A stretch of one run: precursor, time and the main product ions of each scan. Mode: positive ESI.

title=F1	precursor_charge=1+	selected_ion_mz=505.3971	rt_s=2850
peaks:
  113.0539:0.03
  127.1135:0.03
  233.1293:0.04
  239.1476:0.03
  247.1648:0.03
  265.2127:0.04
  365.2944:0.03
  371.3534:0.03
  393.4227:0.03
  445.4914:0.04
  447.4901:0.07
  449.5077:0.06
  459.4648:0.05
  486.5719:0.05
  487.4182:1.00
  488.3769:0.04
  489.7451:0.03
  496.9954:0.13

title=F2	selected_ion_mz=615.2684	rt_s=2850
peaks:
  165.1657:0.01
  239.2598:0.17
  240.2581:0.05
  259.1706:0.01
  284.3108:0.01
  340.1352:0.04
  341.1632:0.02
  342.0784:0.12
  383.2790:0.01
  557.6423:0.01
  559.4820:0.02
  596.6235:0.10
  598.1699:1.00
  598.8339:0.01
  604.5739:0.01
  607.0401:0.03
  607.6594:0.01

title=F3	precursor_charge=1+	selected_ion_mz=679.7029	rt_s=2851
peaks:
  123.1162:0.02
  140.1427:0.06
  166.1582:0.03
  184.0725:0.47
  185.0761:0.09
  186.0768:0.02
  258.1687:0.02
  283.2613:0.01
  340.3553:1.00
  366.3359:0.02
  423.3200:0.12
  540.4235:0.02

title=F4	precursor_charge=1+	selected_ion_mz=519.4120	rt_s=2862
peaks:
  151.1817:0.06
  193.2285:0.03
  251.2558:0.03
  349.3946:0.03
  363.4251:0.02
  389.4789:0.03
  391.3755:0.03
  407.4540:0.03
  419.2909:0.04
  431.4341:0.03
  459.4673:0.03
  461.5475:0.03
  463.2964:0.33
  473.5790:0.04
  474.5658:0.03
  483.4963:0.10
  501.4828:1.00
  502.3944:0.05

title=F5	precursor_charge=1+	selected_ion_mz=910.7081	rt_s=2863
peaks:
  95.0486:0.02
  125.0838:0.02
  133.0853:0.09
  177.1105:0.03
  184.0726:0.08
  203.0529:0.03
  227.1990:0.08
  255.2307:0.28
  265.0072:0.04
  283.0178:1.00
  283.2620:0.39
  284.0209:0.17
  286.9890:0.03
  311.2926:0.28
  341.3033:0.05
  342.3080:0.03
  628.5327:0.11
  650.5170:0.15

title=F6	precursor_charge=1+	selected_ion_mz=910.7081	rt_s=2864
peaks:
  255.1930:0.13
  283.0836:0.64
  284.0944:0.10
  311.3352:0.19
  627.5694:0.02
  628.5707:0.08
  629.6680:0.09
  649.5829:0.13
  650.5543:1.00
  651.5663:0.68
  668.6827:0.02
  725.7443:0.03
  858.6865:0.03
  875.5322:0.04
  880.7158:0.18
  892.5095:0.05
  893.4855:0.11
  894.2602:0.03

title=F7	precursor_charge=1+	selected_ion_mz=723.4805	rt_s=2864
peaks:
  119.0854:0.07
  122.0573:0.04
  124.9989:0.06
  146.9810:0.37
  184.0725:0.65
  185.0765:0.17
  186.0774:0.06
  266.9773:0.04
  283.2644:0.07
  304.7281:0.04
  309.2787:0.13
  340.3194:0.11
  422.3213:0.06
  500.4828:0.09
  540.4727:1.00
  589.5784:0.05
  627.6690:0.04
  674.9543:0.04

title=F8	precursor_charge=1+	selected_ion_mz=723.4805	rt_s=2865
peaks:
  184.1347:0.05
  309.2781:0.05
  362.3472:0.08
  363.2854:0.06
  364.2393:0.05
  365.3616:0.03
  538.5634:0.04
  540.5930:0.05
  625.5702:0.02
  663.7165:0.05
  664.5395:1.00
  665.6016:0.03
  667.6030:0.02
  677.5616:0.03
  678.5284:0.02
  703.8062:0.02
  705.6932:0.11
  706.6214:0.07

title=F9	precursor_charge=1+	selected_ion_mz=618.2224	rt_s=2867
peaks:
  151.1888:0.05
  277.1672:0.06
  341.3791:0.09
  520.6487:0.09
  554.4933:0.05
  558.6576:0.09
  559.7580:0.10
  560.5802:0.14
  561.5491:0.08
  562.4623:0.14
  571.6877:0.07
  573.5526:0.08
  581.6331:0.14
  582.6320:0.05
  583.4880:0.09
  599.5483:0.85
  600.5602:1.00
  601.5310:0.25

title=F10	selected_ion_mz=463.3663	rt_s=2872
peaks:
  99.1126:0.22
  141.1588:0.30
  156.1590:0.17
  165.1968:0.08
  289.2539:0.12
  290.1941:0.26
  291.1930:0.27
  303.1890:0.10
  304.1543:0.18
  305.2183:0.31
  308.3235:0.13
  309.1890:0.16
  322.2336:0.13
  323.2562:0.15
  351.2068:0.25
  407.1967:0.23
  445.4315:1.00
  446.3310:0.12

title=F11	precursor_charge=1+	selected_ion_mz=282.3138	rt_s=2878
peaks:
  95.1277:0.03
  123.1631:0.03
  139.1012:0.04
  163.1568:0.04
  170.2082:0.03
  198.2385:0.04
  208.2064:0.07
  246.2727:0.03
  247.2520:0.55
  264.2291:0.20
  265.2382:1.00
  266.0448:0.07

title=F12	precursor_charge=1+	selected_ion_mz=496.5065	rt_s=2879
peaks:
  123.1109:0.02
  151.1725:0.01
  153.1458:0.01
  165.1747:0.01
  207.2246:0.01
  211.1479:0.02
  227.9228:0.02
  283.2744:0.02
  433.4647:0.01
  436.4051:0.09
  439.1721:0.05
  440.2336:0.25
  441.2287:0.03
  450.3386:0.01
  451.4388:0.03
  461.4306:0.05
  479.4417:1.00
  480.3003:0.02

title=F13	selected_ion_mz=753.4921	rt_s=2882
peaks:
  309.2811:0.17
  361.4010:0.09
  379.4260:0.09
  540.4952:0.11
  570.5533:0.16
  612.5384:0.11
  655.6376:0.06
  674.5771:0.08
  682.7238:0.15
  693.6570:0.46
  694.5378:1.00
  695.5305:0.09
  697.7261:0.07
  717.3174:0.05
  718.4315:0.06
  735.0179:0.05
  735.8663:0.24
  736.6311:0.25

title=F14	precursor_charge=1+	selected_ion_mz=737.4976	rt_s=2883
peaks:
  95.0847:0.02
  109.1015:0.02
  130.9314:0.01
  155.0098:0.05
  184.0727:0.16
  185.0754:0.03
  199.1689:0.04
  200.1722:0.02
  227.1996:1.00
  228.2030:0.34
  255.2309:0.97
  256.2342:0.45
  283.2631:0.07
  309.2767:0.03
  348.6874:0.01
  349.2828:0.01
  508.8607:0.01
  624.9724:0.01

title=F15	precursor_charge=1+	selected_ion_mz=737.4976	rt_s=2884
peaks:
  184.0872:0.08
  199.2133:0.04
  227.1569:0.80
  228.2380:0.21
  255.2173:1.00
  256.2007:0.24
  271.2657:0.02
  283.2643:0.05
  284.3195:0.02
  387.4077:0.03
  475.2913:0.09
  552.5247:0.14
  596.6568:0.03
  661.4099:0.02
  677.6772:0.02
  679.5539:0.03
  719.4384:0.10
  720.5139:0.09

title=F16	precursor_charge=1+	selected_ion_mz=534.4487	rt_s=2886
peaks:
  227.2641:0.07
  251.1439:0.04
  280.2653:0.04
  309.3281:0.05
  311.3617:0.04
  328.4049:0.18
  408.4880:0.06
  418.4032:0.04
  422.4614:0.05
  423.2985:0.05
  447.3884:0.04
  476.4795:0.11
  479.3438:0.59
  498.5506:0.14
  506.5822:0.04
  516.4891:1.00
  517.4921:0.34
  526.0986:0.05

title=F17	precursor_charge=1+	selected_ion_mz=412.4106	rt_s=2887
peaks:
  109.0490:0.02
  113.0817:0.02
  123.1458:0.10
  137.0789:0.02
  167.1236:0.13
  233.1990:0.02
  301.2272:0.06
  352.3715:0.05
  356.4202:0.06
  359.4027:0.13
  370.2759:0.02
  376.7562:0.08
  377.4210:0.82
  378.2017:0.03
  382.4140:0.04
  393.4845:0.08
  394.4439:1.00
  395.3941:0.66

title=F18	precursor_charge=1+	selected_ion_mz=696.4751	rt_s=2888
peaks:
  184.0737:0.10
  283.2601:0.10
  420.2310:0.11
  495.2597:0.14
  510.2432:0.11
  511.2605:0.35
  527.2527:0.33
  528.2565:1.00
  535.2971:0.14
  536.2994:0.64
  567.3221:0.40
  583.3118:0.15
  584.3209:0.78
  592.3599:0.57
  623.3812:0.17
  640.3845:0.26
  648.4244:0.38
  660.6401:0.12

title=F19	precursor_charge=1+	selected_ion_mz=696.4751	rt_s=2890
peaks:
  584.3102:0.02
  622.3265:0.02
  639.4180:0.02
  640.4158:0.16
  647.7477:0.01
  648.4547:0.28
  679.4048:1.00
  680.4492:0.01

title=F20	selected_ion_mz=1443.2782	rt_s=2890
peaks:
  458.4393:0.17
  629.5189:0.24
  639.4857:0.31
  724.6154:0.17
  753.7532:0.18
  770.6608:0.27
  837.5077:0.84
  838.1595:0.38
  937.7657:1.00
  938.8013:0.24
  1054.0072:0.26
  1162.1896:0.30
  1206.2742:0.31
  1268.0387:0.24
  1322.4415:0.18
  1405.9432:0.33
  1406.8058:0.36
  1419.3317:0.13

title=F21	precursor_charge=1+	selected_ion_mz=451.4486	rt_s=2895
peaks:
  109.0745:0.11
  123.0615:0.12
  125.0659:0.10
  137.1156:0.06
  139.1798:0.06
  151.0789:0.21
  165.1353:0.10
  179.1663:0.06
  191.1988:0.05
  193.1649:0.12
  207.1745:0.06
  293.2445:0.05
  309.2587:0.04
  391.3043:0.05
  407.4521:0.04
  415.4192:0.21
  433.4138:1.00
  434.3229:0.05

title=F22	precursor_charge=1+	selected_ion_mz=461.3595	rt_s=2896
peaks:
  85.0979:0.36
  97.1315:0.03
  99.0958:0.41
  141.1324:0.75
  148.9805:0.07
  155.1288:0.60
  167.0489:0.03
  287.3113:0.02
  289.0832:1.00
  301.3570:0.01
  303.1159:0.80
  307.1761:0.29
  321.1891:0.24
  443.4262:0.04

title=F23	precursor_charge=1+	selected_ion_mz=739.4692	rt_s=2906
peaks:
  184.0703:0.33
  227.1608:0.59
  228.1678:0.22
  255.2035:0.55
  256.2647:0.54
  257.2623:0.32
  265.2594:0.42
  375.2842:0.31
  376.2850:0.42
  475.3381:0.36
  598.5342:0.30
  603.6069:0.36
  639.6366:0.31
  679.5781:0.46
  680.6392:0.36
  681.5678:0.23
  721.6272:1.00
  722.5219:0.27

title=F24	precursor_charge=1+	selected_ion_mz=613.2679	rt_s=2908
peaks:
  221.1640:0.01
  239.2711:0.35
  340.0142:0.20
  593.2942:0.01
  594.6708:0.03
  596.1219:1.00

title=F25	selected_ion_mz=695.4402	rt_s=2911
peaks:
  184.0726:0.51
  185.0759:0.17
  186.0767:0.14
  221.1526:0.32
  307.1077:0.12
  347.1750:0.15
  363.1703:0.70
  419.2330:0.21
  471.1906:0.54
  479.2324:0.13
  480.2393:0.14
  509.2431:0.14
  527.2527:0.92
  535.2952:0.32
  583.3155:1.00
  591.3574:0.25
  639.3774:0.48
  647.4189:0.14

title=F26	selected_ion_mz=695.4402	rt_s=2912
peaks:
  184.0634:0.01
  355.4128:0.02
  363.1957:0.02
  419.3053:0.05
  475.2674:0.07
  509.3416:0.01
  565.3198:0.03
  583.3083:0.11
  621.4119:0.07
  639.3929:1.00
  647.4503:0.81
  650.5040:0.01
  661.5965:0.01
  677.4531:0.08

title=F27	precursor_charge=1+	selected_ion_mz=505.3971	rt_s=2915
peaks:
  123.0873:0.04
  155.1237:0.03
  197.2130:0.06
  253.2180:0.03
  263.2445:0.03
  281.2535:0.04
  305.3576:0.04
  307.2600:0.03
  311.1725:0.03
  381.4223:0.02
  431.3701:0.04
  447.4780:0.08
  448.4353:0.03
  449.3698:0.35
  459.4640:0.07
  469.5076:0.09
  487.4061:1.00
  488.2811:0.16

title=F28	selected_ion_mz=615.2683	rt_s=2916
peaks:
  191.1980:0.01
  239.2561:0.32
  241.2864:0.07
  292.1512:0.01
  340.0553:0.06
  341.2264:0.05
  342.0770:0.07
  552.7674:0.01
  559.0157:0.03
  586.7823:0.01
  596.3892:0.08
  597.6351:0.32
  598.3100:1.00
  599.1105:0.01
  606.9666:0.03

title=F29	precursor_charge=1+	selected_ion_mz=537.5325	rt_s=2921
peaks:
  155.1905:0.03
  281.0607:0.02
  425.1446:0.05
  435.5130:0.02
  463.4966:0.02
  479.3936:0.03
  481.2095:0.70
  482.1735:0.11
  490.5536:0.13
  492.4752:0.02
  501.5301:0.05
  504.0717:0.05
  505.2548:0.04
  509.4087:0.02
  519.5039:0.66
  520.3544:0.29
  521.1294:0.04
  537.5372:1.00

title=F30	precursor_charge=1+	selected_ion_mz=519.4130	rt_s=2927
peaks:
  123.0671:0.06
  151.1962:0.04
  165.1700:0.02
  193.2480:0.03
  205.1323:0.03
  238.2221:0.05
  251.2762:0.02
  265.2582:0.03
  419.3829:0.03
  435.4403:0.03
  463.3784:0.15
  473.4633:0.06
  475.5128:0.03
  477.4227:0.02
  483.4196:0.08
  487.3517:0.02
  501.4714:1.00
  502.4990:0.08

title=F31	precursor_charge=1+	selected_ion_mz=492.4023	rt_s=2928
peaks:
  256.2267:0.03
  289.1950:0.02
  418.4483:0.01
  436.4318:0.01
  437.2055:0.11
  447.2939:1.00
  448.1842:0.01
  456.4611:0.02
  474.3602:0.19
  475.4290:0.03

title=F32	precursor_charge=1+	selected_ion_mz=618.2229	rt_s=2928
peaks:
  95.0847:0.09
  97.1007:0.09
  104.1065:0.14
  109.1004:0.09
  123.1165:0.10
  149.1306:0.06
  153.9576:0.05
  231.0142:0.05
  231.9762:0.06
  283.2608:0.06
  293.9695:0.05
  309.2769:0.12
  520.5773:0.07
  558.3981:0.14
  581.5156:0.06
  599.5363:0.10
  600.5285:0.08
  618.2241:1.00

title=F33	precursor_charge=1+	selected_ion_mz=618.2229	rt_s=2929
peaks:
  309.2892:0.15
  503.5289:0.06
  504.5198:0.06
  506.3347:0.07
  520.6625:0.07
  557.6630:0.08
  558.6162:0.10
  559.5634:0.16
  560.6260:0.21
  561.4477:0.07
  562.3741:0.11
  571.6750:0.07
  581.6443:0.11
  582.6193:0.08
  583.6077:0.06
  599.6178:1.00
  600.6169:0.80
  601.4749:0.20

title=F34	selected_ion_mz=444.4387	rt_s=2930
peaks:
  97.0582:0.16
  99.0606:0.06
  113.1518:0.06
  115.0426:1.00
  125.0584:0.09
  127.0684:0.07
  141.1501:0.06
  151.0463:0.07
  155.1943:0.06
  191.1691:0.10
  192.0517:0.07
  356.2701:0.06
  388.2998:0.07
  399.2199:0.07
  409.4386:0.25
  426.3796:0.13
  427.3487:0.17
  444.4360:0.74

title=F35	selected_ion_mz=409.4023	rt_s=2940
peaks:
  97.1363:0.05
  123.1641:0.08
  125.1596:0.08
  139.1411:0.05
  153.1904:0.04
  179.1992:0.03
  227.2868:0.04
  255.3150:0.04
  269.3171:0.05
  283.3524:0.04
  297.2310:0.04
  325.3941:0.07
  339.3897:0.04
  351.3695:0.03
  367.3349:0.13
  382.3910:0.06
  391.3650:1.00
  392.4009:0.14

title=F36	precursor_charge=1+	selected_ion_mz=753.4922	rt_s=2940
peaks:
  146.9810:0.69
  184.0726:1.00
  185.0751:0.07
  203.9650:0.04
  215.0146:0.04
  227.2007:0.05
  269.1307:0.04
  269.2450:0.07
  283.2470:0.05
  309.2748:0.06
  547.4639:0.07
  548.4742:0.21
  569.4515:0.24
  570.4553:0.43
  578.1710:0.04
  672.7949:0.04
  693.4486:0.06
  694.4510:0.12

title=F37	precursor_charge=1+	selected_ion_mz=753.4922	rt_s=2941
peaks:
  184.0508:0.09
  309.3656:0.04
  361.3859:0.03
  379.3954:0.07
  569.4932:0.11
  570.5222:0.21
  612.6909:0.07
  659.8433:0.03
  662.6126:0.03
  666.6780:0.05
  692.5314:0.03
  693.5757:0.73
  694.5543:1.00
  695.7169:0.11
  706.5648:0.05
  718.3107:0.06
  735.7759:0.18
  736.6014:0.11

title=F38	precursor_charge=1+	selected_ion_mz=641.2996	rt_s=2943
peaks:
  95.0850:0.07
  122.1604:0.03
  236.8517:0.03
  320.7808:0.05
  348.8857:0.04
  383.2506:0.04
  435.3973:0.03
  443.8732:0.04
  451.2442:0.04
  465.3260:0.04
  473.2833:0.13
  492.1274:0.04
  529.3416:0.98
  585.4045:1.00

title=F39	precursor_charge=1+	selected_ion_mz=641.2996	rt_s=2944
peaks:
  328.2906:0.02
  340.0865:0.02
  355.2618:0.03
  371.3068:0.02
  497.2823:0.03
  529.4612:0.05
  539.4905:0.03
  540.5820:0.02
  557.4914:0.02
  567.4092:0.02
  583.6017:0.04
  585.3752:1.00
  586.4904:0.03
  596.4699:0.02
  605.6366:0.02
  622.8134:0.04
  623.5654:0.24
  624.3597:0.21

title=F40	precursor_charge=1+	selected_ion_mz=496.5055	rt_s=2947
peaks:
  195.1814:0.01
  283.1015:0.02
  333.3522:0.01
  381.4228:0.01
  394.4687:0.01
  409.4471:0.01
  422.4601:0.02
  433.4988:0.01
  440.2895:0.18
  441.2436:0.07
  443.5003:0.01
  450.7405:0.03
  451.5360:0.02
  460.4831:0.04
  461.4982:0.05
  468.4071:0.01
  478.5064:0.35
  479.5082:1.00

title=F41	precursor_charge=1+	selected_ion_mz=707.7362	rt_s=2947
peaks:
  102.1087:0.02
  145.1214:0.02
  184.0726:1.00
  185.0763:0.26
  186.0775:0.13
  200.7847:0.02
  202.0112:0.02
  337.7579:0.02
  340.0026:0.09
  341.0132:0.02
  354.3715:0.95
  373.6516:0.02
  417.2582:0.02
  577.3447:0.02
  595.3572:0.07
  623.4151:0.04
  651.4147:0.18
  656.1544:0.03

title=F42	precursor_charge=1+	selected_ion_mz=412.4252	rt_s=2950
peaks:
  123.1261:0.02
  142.1038:0.02
  167.1618:0.02
  300.3560:0.05
  301.2358:0.07
  338.3769:0.07
  342.3454:0.05
  351.3796:0.02
  352.2973:0.06
  356.3966:0.07
  367.4391:0.04
  370.4232:0.02
  376.3845:0.02
  377.4524:0.17
  384.4562:0.03
  393.4859:0.02
  394.4046:1.00
  395.3725:0.27

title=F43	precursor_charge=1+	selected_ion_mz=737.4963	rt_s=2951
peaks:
  184.1516:0.12
  227.2552:0.08
  309.3705:0.11
  311.1960:0.29
  340.3229:0.10
  475.3940:0.11
  482.5092:0.10
  483.3450:0.08
  551.5951:0.14
  552.5975:1.00
  596.5634:0.28
  661.5189:0.58
  677.5273:0.08
  678.5876:0.46
  679.5720:0.20
  702.7986:0.16
  719.0300:0.07
  719.8186:0.41

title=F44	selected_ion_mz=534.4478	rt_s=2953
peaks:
  227.2253:0.04
  228.2342:0.06
  229.2517:0.04
  264.3166:0.05
  309.2769:0.03
  385.3505:0.03
  422.4833:0.04
  474.5263:0.05
  475.4786:0.03
  476.5494:0.08
  477.5847:0.03
  479.2936:0.52
  488.5103:0.05
  499.4770:0.03
  516.4991:1.00
  517.4457:0.43
  518.4215:0.03
  526.1570:0.03

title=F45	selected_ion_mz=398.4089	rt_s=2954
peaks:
  113.0588:0.04
  298.3089:0.07
  300.3239:0.05
  310.3136:0.03
  314.3425:0.03
  326.3775:0.09
  338.3745:0.09
  343.0688:0.06
  352.3621:0.02
  354.3715:0.18
  356.3498:0.03
  368.3866:0.20
  370.4027:1.00
  380.3873:0.66

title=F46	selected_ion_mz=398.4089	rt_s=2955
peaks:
  113.0991:0.02
  126.9448:0.02
  199.0987:0.03
  272.1765:0.03
  298.3058:0.09
  299.1319:0.24
  310.2843:0.03
  326.4033:0.06
  327.1517:0.03
  337.4082:0.03
  342.3954:0.11
  352.3338:0.04
  356.4115:0.04
  366.4466:0.02
  368.4514:0.12
  371.3950:0.10
  380.4206:1.00
  381.3672:0.25

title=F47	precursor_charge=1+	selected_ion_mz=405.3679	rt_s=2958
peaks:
  123.1113:0.02
  149.1343:0.01
  247.1589:0.01
  289.2222:0.01
  293.2415:1.00
  294.2116:0.07
  321.3120:0.01
  347.3174:0.02
  349.4021:0.02
  369.4438:0.01
  377.3381:0.02
  387.3722:0.12

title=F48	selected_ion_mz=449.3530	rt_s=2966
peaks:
  85.1123:0.24
  86.0915:0.09
  99.0863:0.20
  123.0658:0.10
  141.1530:0.48
  142.1271:0.38
  149.0000:0.09
  289.2477:0.26
  290.2192:0.67
  291.1794:0.60
  308.1939:0.18
  309.2142:0.24
  391.4799:0.23
  393.3839:0.07
  413.3893:0.15
  431.4390:1.00
  432.1800:0.11
  433.1099:0.74

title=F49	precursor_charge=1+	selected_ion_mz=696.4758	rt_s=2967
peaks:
  323.3104:0.03
  384.4660:0.01
  476.3006:0.01
  585.3686:0.02
  595.4755:0.01
  623.5236:0.02
  634.4613:0.03
  640.5573:0.06
  641.4255:0.18
  649.4467:0.13
  679.5271:0.09
  680.4675:1.00

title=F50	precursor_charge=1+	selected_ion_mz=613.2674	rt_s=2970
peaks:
  137.1063:0.01
  221.1559:0.01
  239.2162:0.31
  269.3209:0.01
  295.2612:0.01
  327.3457:0.18
  339.9659:0.18
  482.5558:0.02
  483.4318:0.01
  555.6360:0.02
  556.6149:0.02
  557.4407:0.06
  594.5898:0.14
  596.0897:1.00
  596.7620:0.02

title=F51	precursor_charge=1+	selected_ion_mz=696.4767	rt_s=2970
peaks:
  221.1530:0.24
  222.1558:0.13
  363.1706:0.42
  364.1736:0.39
  420.2368:0.20
  472.1962:0.24
  510.2466:0.15
  511.2585:0.20
  527.2524:0.26
  528.2567:0.75
  536.2957:0.32
  567.3193:0.23
  583.3173:0.20
  584.3189:1.00
  592.3602:0.40
  623.3864:0.19
  640.3810:0.66
  648.4263:0.17

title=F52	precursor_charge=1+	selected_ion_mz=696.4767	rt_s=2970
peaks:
  419.1976:0.01
  420.2619:0.02
  475.3465:0.01
  476.3429:0.03
  584.3131:0.04
  622.3593:0.02
  633.4234:0.04
  639.4633:0.06
  640.4009:0.34
  647.4434:0.01
  648.4340:0.28
  678.7586:0.09
  679.4671:1.00

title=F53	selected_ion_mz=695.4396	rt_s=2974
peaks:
  363.2308:0.03
  419.2505:0.08
  475.2861:0.12
  509.4168:0.01
  565.3912:0.03
  583.3619:0.11
  591.4586:0.01
  611.4773:0.01
  621.4582:0.06
  639.4128:1.00
  647.5029:0.71
  661.5325:0.02
  677.5352:0.07
  678.5170:0.01

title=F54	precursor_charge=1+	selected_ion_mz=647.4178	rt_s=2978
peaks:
  423.1743:0.03
  479.2469:0.13
  480.2581:0.04
  535.3134:0.22
  536.2828:0.03
  591.3964:1.00
  592.4656:0.02
  629.5479:0.07

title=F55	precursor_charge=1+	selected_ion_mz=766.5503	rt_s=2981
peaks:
  184.0948:0.11
  364.3589:0.05
  372.4019:0.04
  375.3370:0.16
  390.3708:0.04
  392.2715:0.04
  403.3902:0.08
  579.5360:0.04
  581.5565:0.12
  625.5101:0.62
  647.4877:0.09
  661.5165:0.04
  668.5689:0.03
  679.4733:1.00
  707.7687:0.04
  720.6557:0.08
  748.5876:0.41
  749.4788:0.63

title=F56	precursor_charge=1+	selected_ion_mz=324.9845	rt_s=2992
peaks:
  137.1179:0.06
  149.1870:0.05
  167.0692:0.07
  185.2298:0.05
  199.2267:0.07
  211.1054:0.05
  227.2187:0.06
  237.0757:0.05
  241.2950:0.09
  255.2677:0.06
  267.1969:0.44
  269.2195:0.12
  279.1955:0.24
  280.1745:0.23
  289.3552:0.16
  293.2414:0.06
  297.2278:0.05
  307.2411:1.00

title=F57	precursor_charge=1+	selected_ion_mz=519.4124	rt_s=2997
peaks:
  123.1314:0.03
  149.0690:0.03
  151.1888:0.03
  165.1442:0.03
  193.1762:0.03
  291.2238:0.04
  351.3208:0.03
  432.4805:0.06
  435.3944:0.03
  445.2666:0.04
  449.4321:0.03
  459.4441:0.03
  461.5315:0.04
  463.4246:0.12
  477.4800:0.03
  483.4561:0.09
  501.4981:1.00
  502.5522:0.08

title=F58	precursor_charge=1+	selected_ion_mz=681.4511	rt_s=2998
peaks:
  553.3934:0.02
  568.3866:0.04
  569.3495:0.09
  606.5253:0.01
  607.4316:0.07
  608.5142:0.02
  609.4174:0.07
  623.5727:0.02
  624.5490:0.21
  625.4479:0.81
  626.1524:0.02
  661.5415:0.02
  663.4995:1.00
  664.5599:0.02

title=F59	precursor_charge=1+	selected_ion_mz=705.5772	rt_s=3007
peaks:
  124.9991:0.03
  184.0725:1.00
  185.0760:0.26
  186.0768:0.10

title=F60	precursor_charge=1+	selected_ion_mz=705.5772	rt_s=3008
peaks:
  184.0370:1.00
  185.0210:0.27
  186.0363:0.10
  686.7789:0.04
  687.6083:0.15
  705.5868:0.01

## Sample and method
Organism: Homo sapiens
Acquired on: LTQ Orbitrap Velos
Sample: treatment: icMERS-CoV infection; extract: MPLEx chloroform phase (lipids); method: lipidomics, positive mode, HSS T3 column, LTQ Orbitrap Velos; material: primary human microvascular endothelial cells; time: 48 h
Data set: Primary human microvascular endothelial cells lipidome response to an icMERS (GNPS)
